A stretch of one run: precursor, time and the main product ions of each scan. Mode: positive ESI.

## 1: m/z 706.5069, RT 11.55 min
'679.464': 77; '621.422': 77; '563.379': 60; '554.374': 64; '525.357': 76; '505.337': 68; '496.331': 79; '467.313': 83; '447.297': 78; '438.291': 100; '409.774': 51; '409.270': 86; '389.253': 59; '380.250': 67

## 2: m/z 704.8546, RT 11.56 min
'689.215': 30; '688.965': 30; '679.464': 71; '621.420': 68; '583.398': 25; '563.377': 62; '554.874': 30; '554.376': 40; '525.856': 42; '525.355': 52; '505.336': 76; '496.837': 48; '496.332': 78; '467.813': 49; '467.312': 89; '448.298': 26; '447.296': 68; '438.795': 50; '438.290': 100; '429.288': 27; '409.268': 92; '389.254': 56; '380.749': 31; '380.250': 61; '351.230': 30; '175.136': 34; '157.107': 29; '117.096': 35

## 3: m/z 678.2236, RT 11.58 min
'675.721': 35; '675.464': 62; '675.238': 50; '675.199': 31; '674.950': 93; '674.700': 100; '664.203': 31; '663.956': 28; '663.440': 31; '526.862': 38; '524.336': 31; '496.333': 30; '447.293': 36; '359.229': 32

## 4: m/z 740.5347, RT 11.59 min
'739.006': 19; '737.504': 64; '737.240': 23; '736.988': 23; '736.833': 15; '736.753': 24; '722.728': 15; '722.477': 19; '722.247': 21; '721.826': 32; '721.501': 100; '721.165': 98; '720.826': 81; '700.224': 25; '680.459': 16; '679.461': 15; '621.420': 29; '612.405': 16; '554.868': 16; '496.836': 20; '489.325': 15; '438.290': 28; '409.268': 24; '389.255': 29; '380.253': 18; '233.174': 17; '186.126': 30; '157.127': 18; '157.106': 19; '132.106': 32; '117.094': 18; '108.093': 17; '99.084': 19; '86.102': 22

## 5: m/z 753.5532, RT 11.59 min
'753.550': 22; '750.857': 26; '750.528': 30; '750.181': 25; '737.498': 18; '707.483': 18; '707.149': 33; '706.820': 71; '706.487': 100; '706.154': 65; '563.376': 21; '511.332': 20; '496.332': 20; '482.314': 36; '467.813': 22; '467.315': 32; '424.778': 21; '424.271': 22; '409.260': 19; '389.255': 22; '380.246': 20; '371.243': 19; '366.235': 23; '157.127': 24; '157.107': 18; '117.095': 26

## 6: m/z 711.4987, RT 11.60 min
'709.983': 10; '709.751': 5; '709.484': 8; '708.823': 5; '708.495': 16; '708.161': 37; '707.826': 100; '707.492': 20; '707.153': 13; '706.824': 6; '706.476': 5; '689.465': 4; '687.482': 3; '621.411': 3; '576.382': 4; '554.379': 4; '518.350': 4; '489.321': 5; '467.815': 5; '467.316': 5; '447.301': 6; '409.767': 4; '389.252': 3; '342.221': 4

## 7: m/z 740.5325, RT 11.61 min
'738.502': 27; '737.497': 71; '737.245': 39; '736.996': 81; '736.746': 25; '736.491': 26; '722.492': 27; '722.213': 31; '721.166': 100; '720.838': 95; '706.496': 35; '679.469': 36; '621.414': 28; '525.364': 27; '518.350': 32; '505.337': 31; '496.333': 32; '489.323': 27; '467.308': 35; '447.299': 31; '438.293': 44; '431.284': 26; '402.769': 24; '380.250': 23; '371.247': 23; '313.196': 24; '133.108': 25; '132.105': 48; '118.091': 31; '117.091': 35; '86.100': 36

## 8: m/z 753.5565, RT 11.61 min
'750.509': 22; '750.182': 22; '709.473': 19; '707.159': 33; '706.826': 73; '706.487': 100; '706.151': 94; '569.378': 37; '540.358': 28; '511.339': 50; '505.334': 26; '496.336': 23; '489.323': 18; '482.317': 22; '447.294': 22; '438.289': 28; '424.273': 46; '402.262': 19; '389.262': 17; '366.236': 21; '361.225': 18; '186.130': 23; '157.125': 18

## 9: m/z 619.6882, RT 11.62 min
'617.440': 100

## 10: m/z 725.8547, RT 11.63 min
'724.254': 3; '723.482': 3; '722.985': 5; '722.839': 2; '722.734': 4; '722.491': 15; '722.244': 10; '722.168': 8; '722.007': 3; '721.830': 2; '711.209': 2; '710.975': 3; '707.834': 2; '707.495': 11; '707.160': 26; '706.824': 54; '706.748': 4; '706.700': 3; '706.674': 2; '706.489': 100; '706.154': 87; '706.070': 3; '689.461': 3; '689.214': 3; '679.466': 2; '621.437': 2; '612.415': 2; '505.359': 2; '496.328': 2; '467.808': 2; '467.307': 2; '447.293': 3; '409.274': 3; '157.122': 2

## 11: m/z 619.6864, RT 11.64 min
'617.439': 100; '540.006': 66

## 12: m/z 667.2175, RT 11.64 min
'664.939': 35; '664.445': 73; '664.198': 100; '663.953': 92; '663.698': 72; '663.442': 27; '652.696': 23; '526.353': 28; '439.275': 22; '226.956': 40

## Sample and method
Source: Mus musculus
Acquired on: impact
Latitude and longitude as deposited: 32.84 N, 117.26 W
Infection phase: post
Treatment: Trypanosoma cruzi infection (CL+Luc)
Time: day 35 post-infection
Method: LC-MS C18 positive ESI, maXis Impact
Material: feces
Health: Chagas disease (infected)
Extract: 50% methanol
Tags: Chagas, fecal, Trypanosoma cruzi
MassIVE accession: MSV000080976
